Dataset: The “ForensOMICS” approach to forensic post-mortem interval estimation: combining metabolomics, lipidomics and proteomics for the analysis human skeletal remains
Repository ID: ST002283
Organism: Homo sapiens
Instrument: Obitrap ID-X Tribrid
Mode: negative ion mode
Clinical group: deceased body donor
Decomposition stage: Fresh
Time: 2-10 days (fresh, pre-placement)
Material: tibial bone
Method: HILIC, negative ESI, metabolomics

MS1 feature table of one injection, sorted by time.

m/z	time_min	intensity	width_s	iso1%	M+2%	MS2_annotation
431.138	1.65	2.3e5	4	-	-
510.179	1.65	1.7e5	3	-	-
548.018	1.65	1.6e5	5	24	-
394.974	1.66	5.2e5	5	-	-
369.102	1.66	3.3e5	6	-	-
441.158	1.66	2.7e5	4	-	-
598.015	1.66	2.5e5	4	26	-
683.222	1.66	2.5e5	4	-	-
526.206	1.66	1.6e5	5	-	-
412.964	1.67	4.5e6	5	9	-
368.975	1.67	1.8e6	5	8	-
536.234	1.67	2.2e5	6	29	-	C24H34N5O9-
444.971	1.67	2.1e5	5	-	-
421.215	1.67	1.9e5	3	-	-
593.027	1.67	1.9e5	3	-	-
353.230	1.68	5.0e5	6	-	-
369.226	1.68	2.0e5	5	-	-
396.187	1.68	1.7e5	6	-	-
380.975	1.68	1.6e5	5	-	-
377.232	1.68	1.5e5	5	22	-
462.961	1.69	1.1e6	5	8	-
514.322	1.69	2.3e5	4	25	-
363.142	1.69	2.1e5	4	21	-
418.971	1.70	2.7e5	4	-	-
512.958	1.70	2.7e5	5	-	-
534.982	1.70	2.6e5	4	-	-
664.062	1.71	1.9e5	5	-	-
401.238	1.71	1.8e5	5	-	-
666.057	1.72	3.3e6	5	48	12
476.977	1.72	2.6e5	5	-	-
355.228	1.72	1.6e5	5	-	-
604.397	1.74	1.8e5	5	-	-
506.288	1.74	1.6e5	5	-	-
371.278	1.76	2.3e5	8	31	-
736.135	1.76	2.1e5	6	-	-
384.248	1.76	1.6e5	7	29	-
421.278	1.77	3.3e5	9	-	-
616.433	1.79	1.6e5	6	38	-
656.882	1.79	1.6e5	8	-	-
588.895	1.80	3.0e5	8	16	-
365.139	1.81	2.9e5	6	21	-
421.224	1.81	2.8e5	8	27	-
379.208	1.81	2.0e5	8	23	27
384.933	1.82	6.1e5	8	8	-
549.132	1.82	2.6e5	5	24	-
513.017	1.82	2.6e5	5	13	-
515.129	1.82	2.2e5	5	23	-
452.921	1.83	5.3e5	8	11	-
353.198	1.83	3.9e5	8	26	-
520.908	1.83	3.8e5	9	11	-
447.141	1.83	3.4e5	6	17	-
604.869	1.83	2.6e5	7	-	-
672.856	1.83	1.7e5	8	-	-
379.154	1.84	8.6e5	6	24	-
413.157	1.84	6.6e5	6	19	-
481.144	1.84	4.2e5	6	23	-
468.895	1.84	3.5e5	7	9	-
609.456	1.84	2.5e5	8	41	-
361.144	1.84	2.0e5	6	17	-
495.160	1.84	2.0e5	12	21	-
617.119	1.84	1.7e5	6	34	-
536.882	1.85	3.1e5	8	-	-
400.907	1.85	2.9e5	7	8	-
363.214	1.85	2.9e5	9	24	10
723.542	1.85	2.4e5	8	46	22
373.043	1.85	1.6e5	8	27	16
427.173	1.87	2.8e5	11	21	-
576.319	1.87	1.6e5	8	-	-
397.224	1.88	3.6e5	8	25	-
441.250	1.89	3.1e5	9	16	-
485.277	1.89	2.1e5	6	28	-
461.157	1.89	2.1e5	9	32	-
569.389	1.90	1.9e5	8	39	-
359.186	1.91	8.9e5	11	19	-
393.170	1.91	6.4e5	9	24	4
737.558	1.91	2.8e5	7	60	23
529.303	1.91	1.6e5	5	26	-
695.511	1.91	1.6e5	8	-	-
617.389	1.92	2.3e5	5	37	-
583.405	1.92	2.3e5	5	42	-
395.242	1.92	2.3e5	5	25	-
590.335	1.92	2.2e5	7	41	-
367.214	1.93	5.4e5	6	20	-
476.249	1.94	1.6e5	7	26	-
411.240	1.95	5.6e5	6	22	-
623.472	1.95	4.4e5	8	37	11
371.064	1.95	3.0e5	5	28	20
597.420	1.95	3.0e5	5	34	-
455.266	1.96	4.3e5	6	25	-
611.434	1.96	2.4e5	10	32	19
631.404	1.96	1.7e5	4	46	-
499.293	1.98	3.3e5	6	24	-
431.263	1.98	3.0e5	6	23	-
604.350	1.98	2.3e5	9	41	14
543.318	1.98	2.3e5	6	20	-
709.527	1.98	1.9e5	8	52	21
489.276	1.99	2.7e6	5	27	5
373.201	1.99	6.7e5	10	-	-
637.488	1.99	5.6e5	9	40	14
441.188	1.99	2.3e5	10	26	-
